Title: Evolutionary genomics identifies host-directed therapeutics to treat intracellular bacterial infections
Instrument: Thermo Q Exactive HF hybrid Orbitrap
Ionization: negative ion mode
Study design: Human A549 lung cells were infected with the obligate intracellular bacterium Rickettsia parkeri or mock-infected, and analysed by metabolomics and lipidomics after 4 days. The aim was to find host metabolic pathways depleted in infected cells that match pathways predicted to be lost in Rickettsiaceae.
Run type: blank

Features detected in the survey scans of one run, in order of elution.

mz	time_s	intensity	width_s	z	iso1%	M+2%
419.2397	520	8.7e4	3	-	-	-
508.3725	520	8.7e4	5	-	-	-
562.4898	520	7.9e4	5	-	-	-
295.2643	520	7.2e4	5	-	-	-
465.3245	521	1.5e5	5	-	-	-
711.6268	521	1.3e5	6	-	-	-
796.5983	521	1.1e5	8	1	76	-
746.6445	521	1.0e5	5	-	-	-
773.6628	521	9.6e4	6	-	-	-
708.6527	521	9.6e4	4	-	-	-
586.3276	521	9.1e4	6	-	-	-
682.5713	521	7.6e4	5	-	-	-
924.4055	521	2.4e5	6	-	-	-
266.1513	521	1.4e5	6	-	-	-
267.1965	521	1.1e5	6	-	-	-
298.1563	521	1.1e5	9	-	-	-
770.6894	521	9.5e4	4	-	-	-
257.2395	521	8.3e4	7	-	-	-
285.2707	521	8.1e4	16	-	-	-
520.4098	521	7.4e4	10	-	-	-
779.5966	521	6.8e4	6	-	-	-
561.4866	522	1.7e5	5	-	-	-
847.4551	522	1.5e5	6	-	-	-
416.0219	522	1.4e5	10	-	-	-
691.5504	522	9.4e4	14	-	-	-
748.4022	522	9.0e4	3	-	-	-
516.4062	522	8.5e4	3	-	-	-
284.9903	522	8.0e4	11	-	-	-
366.9934	522	7.4e4	10	-	-	-
835.4566	522	2.5e5	5	1	48	-
439.2835	522	1.3e5	5	-	-	-
359.1537	522	1.2e5	6	-	-	-
311.2956	522	1.1e5	7	-	-	-
483.3277	522	1.0e5	8	-	-	-
914.4265	522	9.7e4	4	-	-	-
666.5404	522	8.4e4	12	-	-	-
493.3583	522	7.6e4	7	-	-	-
223.0279	523	8.7e4	4	-	-	-
350.1257	523	8.2e4	3	-	-	-
572.4725	523	8.1e4	3	-	-	-
1488.3554	523	1.1e5	3	-	-	-
897.4736	523	9.1e4	3	-	-	-
445.3538	524	1.1e5	10	-	-	-
761.5811	525	7.2e4	6	-	-	-
383.1747	526	6.7e4	6	-	-	-
389.2741	527	1.0e5	7	-	-	-
627.5522	527	8.9e4	58	-	-	-
919.6027	527	7.0e4	11	-	-	-
892.6823	527	6.9e4	5	-	-	-
708.5284	527	1.0e5	15	1	54	-
941.4986	527	9.6e4	5	-	-	-
473.2425	527	7.5e4	10	-	-	-
717.5703	527	7.4e4	5	-	-	-
475.1748	527	6.9e4	16	-	-	-
760.5792	527	1.7e5	5	-	-	-
289.0871	527	9.7e4	6	-	-	-
839.4312	528	3.0e5	5	-	-	-
890.4289	528	9.0e4	4	-	-	-
936.4213	528	6.9e4	5	-	-	-
301.7943	528	1.2e5	2	-	-	-
840.4344	529	1.3e5	6	-	-	-
676.3932	529	9.1e4	28	-	-	-
407.2837	529	6.8e4	8	-	-	-
361.1259	529	7.8e4	23	-	-	-
886.4406	530	1.1e5	4	-	-	-
832.5688	530	7.6e4	17	-	-	-
235.1210	530	7.3e4	10	-	-	-
882.4622	531	9.2e4	5	-	-	-
620.4643	531	7.0e4	16	-	-	-
885.4364	531	1.9e5	5	-	-	-
301.7941	532	1.4e5	2	-	-	-
806.6273	533	9.3e4	24	-	-	-
783.6851	533	8.6e4	6	-	-	-
835.4568	533	9.8e4	4	-	-	-
301.7883	534	1.2e5	4	-	-	-
874.6150	534	6.8e4	3	-	-	-
913.4679	534	6.7e4	4	-	-	-
713.6427	535	1.4e5	5	1	42	-
759.7616	535	9.6e4	4	1	62	-
381.3738	535	8.6e4	7	-	-	-
897.4748	535	6.7e4	5	-	-	-
933.7283	535	7.3e4	7	-	-	-
560.3500	537	7.5e4	24	-	-	-
802.6075	537	7.2e4	25	-	-	-
757.6691	537	2.0e5	6	-	-	-
754.6946	537	7.6e4	7	-	-	-
404.3098	538	6.7e4	9	-	-	-
301.7893	538	1.3e5	2	-	-	-
758.6723	538	9.5e4	5	-	-	-
877.5558	538	7.4e4	2	-	-	-
840.4347	538	9.8e4	4	-	-	-
755.6537	538	7.2e4	6	-	-	-
443.3381	539	8.7e4	33	-	-	-
839.4312	539	2.0e5	5	-	-	-
393.3740	539	7.0e4	18	-	-	-
941.4985	540	6.9e4	4	-	-	-
787.6799	540	6.7e4	6	-	-	-
873.6121	540	1.2e5	28	-	-	-
301.7950	540	1.1e5	7	-	-	-
611.4898	540	8.3e4	29	-	-	-
